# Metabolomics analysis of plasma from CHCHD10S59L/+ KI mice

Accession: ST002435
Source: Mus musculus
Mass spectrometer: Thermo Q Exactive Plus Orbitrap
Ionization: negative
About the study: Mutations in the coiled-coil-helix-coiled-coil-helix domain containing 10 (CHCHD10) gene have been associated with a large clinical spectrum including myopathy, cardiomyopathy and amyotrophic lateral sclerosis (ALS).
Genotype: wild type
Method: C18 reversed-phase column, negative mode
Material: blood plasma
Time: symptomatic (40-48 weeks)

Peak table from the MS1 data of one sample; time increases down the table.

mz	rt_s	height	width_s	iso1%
323.187	664	2.6e5	6	-
293.188	665	1.5e5	3	-
190.928	665	4.3e5	141	-
269.140	665	1.9e5	7	-
399.203	666	7.4e5	3	21
299.187	666	2.2e5	5	-
367.224	666	4.5e5	3	21
210.150	666	2.8e5	3	-
357.204	666	2.2e5	3	-
431.229	666	4.9e5	6	22
255.161	666	2.3e5	5	-
349.202	667	3.6e5	8	-
229.108	667	3.6e5	9	-
343.213	667	3.1e5	9	20
533.197	667	1.9e5	8	-
118.926	667	3.2e5	2	-
309.171	668	3.1e5	4	22
173.118	668	8.1e5	10	12
363.266	668	3.2e5	3	21
285.171	668	2.8e5	5	16
367.261	668	2.1e5	3	-
399.241	668	1.8e5	4	27
495.218	668	4.3e5	3	42
118.926	668	3.4e5	3	-
369.240	668	1.8e5	3	-
225.113	669	7.1e5	3	18
191.107	669	3.1e5	5	-
327.182	669	3.9e5	6	20
241.106	669	1.8e5	5	-
319.114	669	8.9e5	3	17
483.218	669	4.6e5	6	38
387.102	669	3.1e5	3	-
313.098	669	2.7e5	3	-
381.085	669	1.8e5	3	-
345.229	670	3.1e5	10	23
214.145	670	5.3e5	3	14
373.141	670	2.3e5	3	-
323.148	670	5.9e5	3	16
287.187	670	2.7e5	3	-
554.382	670	1.8e5	3	-
171.102	670	3.0e5	9	-
391.136	670	2.0e5	3	-
465.209	671	4.7e5	9	27
309.208	671	9.0e5	3	18
395.206	671	8.6e5	6	19
522.356	671	6.4e5	3	31
146.960	671	5.1e5	10	-
227.129	671	4.1e5	5	13
463.194	671	2.0e5	5	-
280.062	672	7.7e5	3	19
608.301	672	1.6e5	3	47
370.233	672	2.2e5	8	-
270.208	672	2.0e5	3	-
260.097	672	1.8e5	5	-
352.213	672	1.7e5	2	-
241.054	672	1.6e5	6	-
199.043	672	5.1e5	10	-
340.250	672	1.7e5	4	-
118.926	672	3.3e5	3	-
253.145	672	2.9e5	11	19
331.192	672	2.2e5	7	-
342.229	673	2.7e5	5	26
223.134	673	5.0e5	3	17
255.122	673	3.5e5	4	-
381.229	673	2.4e5	4	30
387.242	673	2.3e5	4	-
386.256	673	1.6e5	7	-
351.266	674	1.6e5	3	-
329.176	674	2.4e5	3	20
326.904	674	1.6e5	54	-
118.926	674	3.5e5	2	-
132.942	674	2.9e5	6	-
393.229	674	2.4e5	5	27
241.145	674	2.1e5	8	-
287.151	674	1.6e5	5	-
372.240	675	6.3e5	11	25
387.193	675	2.2e5	11	24
307.192	675	1.7e5	8	-
117.918	675	8.7e5	18	-
399.203	675	6.7e5	3	-
325.203	675	5.2e5	16	-
259.192	675	4.9e5	3	21
488.239	675	4.3e5	4	26
410.222	675	4.2e5	3	24
333.169	675	3.6e5	5	19
183.102	675	1.7e5	4	-
213.149	675	7.4e5	3	13
353.198	675	6.1e5	3	31
352.223	675	1.5e5	4	-
146.938	676	3.2e5	125	-
419.206	676	1.8e5	3	-
117.918	676	8.7e5	2	-
185.118	676	2.5e5	11	-
354.229	677	6.3e5	4	20
211.134	677	6.2e5	5	17
283.153	677	7.0e5	3	17
289.203	677	3.6e5	3	-
351.141	677	2.6e5	3	-
237.150	677	2.9e5	5	-
352.213	677	1.6e5	4	-
199.134	678	3.1e5	3	17
256.192	678	9.5e5	3	15
227.129	678	6.4e5	4	12
231.160	678	1.7e5	4	-
339.193	678	2.5e5	7	-
545.280	679	5.8e5	3	36
270.172	679	2.0e5	3	-
358.261	679	7.7e5	9	23
375.104	679	3.4e5	2	17
388.271	679	4.6e5	14	-
154.063	679	2.1e5	3	-
409.271	680	4.0e5	3	22
155.143	680	1.7e5	6	-
228.160	680	2.6e5	3	-
307.203	681	2.4e5	3	26
314.198	681	1.5e5	3	-
374.255	681	6.1e5	11	21
473.139	681	3.2e5	3	-
283.192	681	2.1e5	9	25
405.151	681	8.1e5	3	23
242.140	681	6.3e5	8	13
399.134	681	2.7e5	3	-
467.122	681	1.5e5	3	-
198.150	682	1.6e5	4	-
497.139	682	9.6e5	3	21
393.102	682	6.6e5	2	25
367.213	682	6.1e5	6	-
587.360	682	5.9e5	2	38
351.135	682	4.1e5	3	-
565.126	682	3.9e5	3	16
609.342	682	3.8e5	2	40
329.152	682	3.5e5	3	20
559.109	682	2.3e5	3	24
433.095	682	2.3e5	2	-
313.203	682	1.8e5	6	-
316.156	682	1.8e5	5	-
338.234	682	1.8e5	6	29
653.329	682	1.7e5	1	-
438.099	682	1.6e5	3	-
447.110	682	1.6e5	3	-
377.159	682	1.6e5	3	-
677.329	682	1.6e5	2	-
423.135	682	6.1e5	3	24
491.122	682	4.6e5	3	22
341.197	682	3.3e5	4	20
376.099	682	2.5e5	2	-
309.171	683	8.1e5	6	26
351.218	683	7.8e5	6	23
118.926	683	3.3e5	5	-
399.203	683	5.9e5	3	21
259.192	683	8.8e5	3	17
359.208	683	2.2e5	5	25
323.223	684	4.5e5	3	23
179.107	684	1.7e5	3	-
344.245	685	6.3e5	3	20
239.165	685	1.6e5	3	-
411.287	685	4.5e5	3	22
340.213	685	2.5e5	4	29
357.248	686	4.6e5	16	-
285.165	686	1.7e5	3	-
596.322	686	1.0e6	5	33
292.154	686	2.3e5	3	-
299.187	686	1.1e6	4	19
211.134	686	9.7e5	4	15
118.926	686	3.4e5	1	-
279.122	686	2.3e5	4	-
331.214	686	2.2e5	4	-
594.306	687	6.8e5	6	31
269.176	687	1.6e5	5	-
664.310	687	1.8e5	5	-
267.161	688	5.6e5	10	17
230.986	688	2.2e5	7	-
354.228	688	2.5e5	5	-
342.229	688	2.5e5	4	25
401.117	689	4.4e5	3	-
327.113	689	3.2e5	3	20
333.130	689	1.0e6	3	18
395.101	689	2.4e5	3	-
225.149	689	2.0e5	4	-
117.918	690	8.0e5	10	-
347.185	690	3.9e5	4	20
284.224	690	2.8e5	3	-
469.105	690	1.7e5	3	-
351.180	690	3.8e5	5	21
393.229	690	3.6e5	11	-
394.891	690	2.1e5	42	-
270.172	690	1.7e5	3	-
329.198	691	1.1e6	6	19
118.926	692	3.7e5	4	-
255.160	692	3.3e5	4	18
377.234	692	1.9e5	13	22
310.211	692	1.5e5	9	-
295.155	692	2.1e5	6	-
405.265	693	1.9e5	3	30
255.122	693	1.9e5	9	-
431.229	693	2.0e5	3	-
355.250	694	2.1e5	7	-
115.932	694	1.9e5	2	-
171.102	694	1.6e5	12	-
416.375	694	2.9e5	3	-
